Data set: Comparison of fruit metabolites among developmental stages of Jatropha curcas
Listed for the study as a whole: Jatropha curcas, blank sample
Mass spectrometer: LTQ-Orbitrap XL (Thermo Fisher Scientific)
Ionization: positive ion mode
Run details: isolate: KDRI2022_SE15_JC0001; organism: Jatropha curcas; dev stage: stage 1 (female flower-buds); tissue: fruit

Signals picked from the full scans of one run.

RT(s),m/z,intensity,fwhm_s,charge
309,199.496,6.7e5,6,2
309,191.489,4.1e5,8,2
309,190.991,3.8e5,6,-
309,169.977,2.9e5,6,-
309,316.978,2.4e5,5,-
309,200.495,2.0e5,6,-
309,134.001,1.9e5,5,-
309,178.983,1.7e5,6,-
309,109.579,1.4e5,5,-
309,170.976,1.3e5,6,-
309,124.584,8.3e4,5,-
311,154.514,7.8e5,5,-
311,155.012,7.5e5,7,2
311,163.529,5.4e5,8,2
311,270.972,4.4e5,7,-
311,134.499,3.7e5,7,-
311,216.471,3.2e5,5,-
311,225.477,3.2e5,5,-
311,143.504,2.5e5,7,-
311,164.018,2.3e5,7,-
311,143.006,2.2e5,7,-
311,236.985,2.2e5,5,-
311,164.528,1.9e5,7,-
311,172.534,1.7e5,7,-
311,112.987,1.6e5,7,-
311,151.511,1.4e5,8,-
311,121.992,1.3e5,5,-
311,336.009,1.2e5,7,-
311,156.503,1.0e5,7,-
312,179.981,6.1e5,9,1
312,161.971,4.3e5,5,-
312,322.934,2.3e5,7,-
312,221.008,1.8e5,9,-
312,236.165,1.5e5,16,-
312,368.939,1.4e5,5,-
312,182.484,1.3e5,5,-
312,263.055,8.3e4,7,-
314,222.028,8.3e5,9,1
314,133.097,8.2e5,9,-
314,276.964,6.8e5,7,-
314,171.149,4.4e5,13,1
314,130.086,4.4e5,9,-
314,203.998,4.2e5,9,1
314,420.901,3.7e5,7,1
314,439.932,1.7e5,7,-
314,156.965,1.5e5,7,-
314,166.035,1.5e5,11,-
314,397.885,1.3e5,7,-
314,175.090,1.2e5,16,-
314,116.071,1.2e5,9,-
314,131.052,1.1e5,9,-
314,281.247,1.1e5,11,-
314,115.087,9.8e4,9,-
314,187.126,9.7e4,13,-
314,207.976,9.4e4,7,-
314,199.012,8.8e4,7,-
314,269.247,8.7e4,9,-
316,810.415,8.0e5,15,2
316,103.112,6.1e5,15,1
316,283.263,5.4e5,13,1
316,391.284,4.5e5,9,1
316,1101.696,3.8e5,11,1
316,255.232,3.0e5,13,1
316,551.351,2.4e5,8,2
316,150.058,2.1e5,9,-
316,377.041,2.1e5,18,-
316,365.017,2.0e5,8,-
316,267.268,1.9e5,11,1
316,145.068,1.9e5,9,-
316,163.133,1.5e5,11,-
316,341.003,1.4e5,8,-
316,195.088,1.4e5,14,-
316,540.612,1.3e5,10,3
316,241.216,1.1e5,13,-
316,122.126,1.1e5,15,-
316,279.159,9.1e4,9,-
316,102.128,8.4e4,17,-
316,249.206,8.2e4,8,-
318,201.993,2.2e5,10,-
318,221.024,9.7e4,10,-
320,158.913,8.0e5,8,-
320,176.885,4.0e5,6,-
320,283.036,3.4e5,8,-
320,379.038,2.1e5,18,-
320,245.932,1.6e5,8,-
322,131.129,3.3e5,7,-
322,185.069,1.2e5,8,-
324,380.765,8.5e5,7,-
324,214.840,6.8e5,7,-
324,364.791,4.8e5,5,-
324,1139.653,4.8e5,14,1
324,280.830,4.5e5,7,-
324,448.753,3.2e5,5,-
324,382.763,3.0e5,5,-
324,321.219,2.5e5,26,1
324,532.714,2.4e5,7,-
324,429.240,1.2e5,25,1
324,201.089,1.1e5,14,-
326,464.726,4.4e5,7,-
326,548.688,3.0e5,7,-
326,632.649,2.5e5,7,-
326,716.611,2.0e5,7,-
326,466.725,2.0e5,7,-
326,550.686,1.8e5,7,-
326,616.675,1.8e5,7,-
326,700.637,1.4e5,7,-
326,634.647,1.3e5,7,-
326,784.598,1.2e5,7,-
326,800.572,1.2e5,5,-
326,618.673,1.1e5,7,-
326,209.105,1.1e5,22,-
326,718.609,1.0e5,7,-
326,534.712,9.9e4,7,-
326,786.601,9.9e4,13,-
326,702.635,9.6e4,7,-
326,954.519,8.7e4,5,-
326,647.237,8.5e4,12,1
326,320.866,8.2e4,9,-
327,106.951,6.8e5,16,-
327,273.136,4.1e5,24,1
327,276.872,3.1e5,12,-
327,510.784,1.5e5,10,-
327,192.910,1.4e5,14,-
327,678.707,1.3e5,8,-
327,293.188,1.3e5,24,-
327,342.861,1.2e5,12,-
327,258.899,1.2e5,12,-
327,426.822,1.2e5,12,-
327,594.745,1.1e5,10,-
327,846.630,1.1e5,8,-
327,762.668,9.5e4,10,-
329,526.758,7.4e5,12,1
329,442.796,7.0e5,12,1
329,610.719,4.7e5,12,-
329,694.681,4.3e5,12,1
329,778.642,3.5e5,12,1
329,862.604,2.8e5,10,-
329,612.717,2.3e5,12,-
329,864.602,2.1e5,10,1
329,946.565,1.8e5,10,1
329,787.628,1.4e5,8,1
329,1032.525,1.3e5,8,-
329,1030.527,1.2e5,8,-
329,829.609,1.1e5,8,1
329,745.647,1.1e5,8,1
329,786.629,1.1e5,8,-
329,744.648,1.0e5,8,-
329,955.552,9.9e4,6,-
329,913.571,8.4e4,8,-
329,930.592,8.2e4,7,-
331,710.655,7.6e5,10,1
331,794.616,6.1e5,10,1
331,878.578,4.2e5,10,1
331,336.949,3.9e5,10,-
331,294.844,2.5e5,16,-
331,962.539,2.4e5,10,1
331,458.866,2.1e5,10,-
331,374.905,1.8e5,10,-
331,410.986,1.3e5,6,-
331,630.689,1.3e5,10,-
331,1046.501,1.3e5,10,1
331,626.789,1.3e5,10,-
331,753.635,1.2e5,8,-
331,837.596,1.2e5,6,1
331,420.910,1.2e5,8,-
331,318.938,1.2e5,6,-
331,798.609,1.1e5,10,-
331,710.750,1.0e5,6,-
331,882.573,1.0e5,10,-
331,754.634,1.0e5,6,-
331,703.667,9.4e4,8,1
331,122.929,8.9e4,13,-
331,794.712,8.6e4,6,-
331,871.590,8.4e4,8,-
331,921.558,8.2e4,6,-
332,342.106,3.5e5,13,1
332,380.062,2.9e5,11,-
332,546.728,2.3e5,11,-
332,462.766,1.8e5,11,-
332,501.980,1.6e5,11,-
332,707.858,1.3e5,6,-
332,752.635,1.3e5,8,-
332,669.903,1.2e5,8,-
332,714.650,1.2e5,13,-
332,126.921,1.1e5,16,-
332,378.805,9.5e4,13,-
334,418.018,2.5e5,13,1
334,210.882,1.3e5,16,-
334,629.676,1.3e5,11,-
334,168.930,1.0e5,16,-
334,290.852,8.1e4,13,-
334,206.883,8.1e4,8,-
336,716.621,6.5e5,8,-
336,140.011,5.6e5,17,-
336,718.618,4.8e5,8,-
336,202.030,3.9e5,17,-
336,800.582,3.7e5,8,-
336,802.580,3.2e5,6,-
336,364.801,3.0e5,6,-
336,280.839,2.7e5,8,-
